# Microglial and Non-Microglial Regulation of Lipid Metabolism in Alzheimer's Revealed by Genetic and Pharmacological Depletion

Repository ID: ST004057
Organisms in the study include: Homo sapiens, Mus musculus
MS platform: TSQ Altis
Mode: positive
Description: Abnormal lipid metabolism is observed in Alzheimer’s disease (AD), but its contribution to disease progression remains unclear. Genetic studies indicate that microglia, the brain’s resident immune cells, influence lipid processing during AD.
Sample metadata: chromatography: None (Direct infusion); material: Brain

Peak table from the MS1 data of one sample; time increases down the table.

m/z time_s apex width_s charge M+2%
704.4 380 7.2e5 4 - -
705.3 380 5.9e5 17 - -
748.2 380 4.4e5 32 - -
896.6 380 4.3e5 14 - -
674.2 380 4.7e5 24 - -
675.3 380 4.3e5 16 - -
838.7 381 4.8e5 7 - -
846.1 381 4.1e5 8 - -
713.4 382 6.0e5 6 - -
716.4 383 6.5e5 7 - -
970.1 383 3.9e5 20 - -
731.1 383 3.9e5 13 - -
645.6 384 4.9e5 6 - -
887.6 384 4.5e5 42 - -
748.6 384 4.2e5 10 - -
631.0 384 3.9e5 15 - -
634.5 384 4.9e5 7 - -
881.7 385 5.7e5 9 - -
663.6 385 5.0e5 26 - -
699.9 385 4.5e5 5 - -
662.7 385 4.1e5 31 - -
664.6 385 4.1e5 34 - -
732.5 385 3.9e5 29 - -
603.8 386 6.7e5 5 - -
847.5 386 6.1e5 28 - -
819.8 386 4.6e5 6 - -
690.7 386 4.6e5 17 - -
838.1 386 4.2e5 9 - -
613.3 386 4.0e5 14 - -
879.5 387 5.9e5 14 1 -
802.2 387 5.3e5 6 - -
778.8 387 5.2e5 7 - -
614.2 387 4.4e5 7 - -
606.9 387 4.1e5 12 - -
743.5 388 1.0e6 3 - -
825.5 388 7.2e5 4 - -
745.1 388 5.5e5 10 - -
891.6 389 6.0e5 4 1 -
669.7 389 5.0e5 4 - -
687.5 389 4.3e5 39 - -
